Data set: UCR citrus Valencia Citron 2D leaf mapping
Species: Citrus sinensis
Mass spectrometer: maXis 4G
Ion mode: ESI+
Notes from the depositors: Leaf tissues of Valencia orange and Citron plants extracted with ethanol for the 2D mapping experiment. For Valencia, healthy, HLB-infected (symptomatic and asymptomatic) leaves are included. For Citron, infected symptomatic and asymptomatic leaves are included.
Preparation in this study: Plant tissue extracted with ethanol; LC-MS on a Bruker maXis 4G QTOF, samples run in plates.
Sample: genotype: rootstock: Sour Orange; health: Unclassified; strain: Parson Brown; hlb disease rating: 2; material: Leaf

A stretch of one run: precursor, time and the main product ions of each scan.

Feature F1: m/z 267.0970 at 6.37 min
- +++ 50-100%: 267.096
- ++ 10-50%: 97.986 151.979 254.147 257.078
- + 0-10%: 77.037 212.917 230.914 247.093 257.014

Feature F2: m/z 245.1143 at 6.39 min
- +++ 50-100%: 189.054 245.117
- ++ 10-50%: 131.046 190.055
- + 0-10%: 124.089 132.048 158.921 201.060 229.011 235.048

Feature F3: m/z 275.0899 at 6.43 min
- +++ 50-100%: 233.080 275.088
- ++ 10-50%: 84.960 205.047 229.991 233.046 234.078 234.946 239.935 256.134

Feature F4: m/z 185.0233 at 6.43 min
- +++ 50-100%: 170.044
- ++ 10-50%: 102.971 133.988 152.029 161.034 161.970 162.005 162.992 179.042 182.048

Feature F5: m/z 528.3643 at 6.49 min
- +++ 50-100%: 528.370
- ++ 10-50%: 217.166 251.067 281.078 389.862 427.063 439.881 457.058 482.137 511.146

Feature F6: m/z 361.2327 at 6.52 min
- +++ 50-100%: 361.231
- ++ 10-50%: 81.029 259.161
- + 0-10%: 101.087 119.082 161.129 263.921 336.990 338.902 341.244

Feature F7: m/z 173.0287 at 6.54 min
- +++ 50-100%: 150.012
- ++ 10-50%: 114.024 140.030 143.995 152.027 156.090 161.041 170.039
- + 0-10%: 138.965 142.989

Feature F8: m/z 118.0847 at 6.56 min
- +++ 50-100%: 118.085
- + 0-10%: 85.006 96.993

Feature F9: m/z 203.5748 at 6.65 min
- +++ 50-100%: 178.056
- ++ 10-50%: 187.061 190.063 191.039 201.071
- + 0-10%: 156.082 168.984 169.057 177.049 178.179

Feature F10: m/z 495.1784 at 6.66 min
- +++ 50-100%: 251.067 267.097
- ++ 10-50%: 285.104 493.163
- + 0-10%: 268.096 269.084 331.387 332.985 336.063 370.804

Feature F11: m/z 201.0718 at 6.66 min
- +++ 50-100%: 176.981 178.054 187.062 201.069
- ++ 10-50%: 140.960 157.077 158.957 169.098 192.069 198.052

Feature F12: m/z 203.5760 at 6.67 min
- +++ 50-100%: 178.056 201.072
- ++ 10-50%: 180.903 187.063 188.066 190.068 192.067 199.071
- + 0-10%: 162.039 169.047

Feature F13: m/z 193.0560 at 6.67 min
- +++ 50-100%: 178.056 187.060
- ++ 10-50%: 152.035 160.035 169.041 170.040 182.048 184.046 188.152 190.055

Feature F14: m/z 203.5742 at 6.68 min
- +++ 50-100%: 178.054 187.061
- ++ 10-50%: 135.137 157.063 160.042 180.052 188.033 190.067 192.037 202.047

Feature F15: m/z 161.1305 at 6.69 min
- +++ 50-100%: 161.132
- ++ 10-50%: 105.072 119.082
- + 0-10%: 90.945 95.085 131.080 135.086 141.955 146.107 154.989

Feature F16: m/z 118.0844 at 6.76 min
- +++ 50-100%: 118.085
- + 0-10%: 103.957

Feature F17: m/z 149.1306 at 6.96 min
- +++ 50-100%: 149.132
- ++ 10-50%: 81.067 93.068 121.099
- + 0-10%: 104.008 105.037 121.080 126.971 126.993 146.026

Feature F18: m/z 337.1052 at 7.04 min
- +++ 50-100%: 337.104
- ++ 10-50%: 236.869 268.916 270.877 294.175 294.922 335.119
- + 0-10%: 259.088 260.273 316.989

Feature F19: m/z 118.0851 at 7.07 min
- +++ 50-100%: 118.084
- + 0-10%: 76.931 94.939 114.969

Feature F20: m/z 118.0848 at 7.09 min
- +++ 50-100%: 118.085
- + 0-10%: 76.929

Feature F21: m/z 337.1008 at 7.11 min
- +++ 50-100%: 337.105
- ++ 10-50%: 190.914 222.910 285.897 289.098 290.890 304.770 313.740 324.679
- + 0-10%: 289.912

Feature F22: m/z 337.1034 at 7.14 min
- +++ 50-100%: 337.099
- ++ 10-50%: 236.918 254.912 267.897 299.070 301.904 306.021 308.908 317.192 335.121

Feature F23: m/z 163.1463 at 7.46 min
- +++ 50-100%: 163.147
- ++ 10-50%: 107.040 121.102 152.030
- + 0-10%: 74.931 107.081 148.087 159.020

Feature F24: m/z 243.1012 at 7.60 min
- +++ 50-100%: 187.040 189.049 221.929 229.090
- ++ 10-50%: 160.053 184.047 190.054 211.068 213.056 231.961

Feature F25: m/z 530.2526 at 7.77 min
- +++ 50-100%: 189.053 485.194
- ++ 10-50%: 203.070 255.099 283.131 486.199 530.253
- + 0-10%: 363.090 377.101 487.202

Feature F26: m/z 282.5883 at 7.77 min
- +++ 50-100%: 271.079
- ++ 10-50%: 262.075 272.079 280.082
- + 0-10%: 159.041 182.073 183.077 210.064 243.094 281.082

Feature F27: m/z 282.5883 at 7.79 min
- +++ 50-100%: 271.079
- ++ 10-50%: 262.076 280.085
- + 0-10%: 154.081 209.057 210.065 243.065 262.281 272.085 281.081

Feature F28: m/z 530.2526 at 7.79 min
- +++ 50-100%: 189.054 485.194
- ++ 10-50%: 203.067 283.133 377.100 486.200 530.249
- + 0-10%: 131.047 159.041 269.116

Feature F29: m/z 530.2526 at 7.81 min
- +++ 50-100%: 189.053 485.195
- ++ 10-50%: 131.046 190.059 203.068 283.132 486.198 530.254
- + 0-10%: 229.085 255.103

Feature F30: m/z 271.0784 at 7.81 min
- +++ 50-100%: 271.079
- ++ 10-50%: 159.037 262.070
- + 0-10%: 137.004 183.077 186.051 188.069 250.927 255.240 266.983
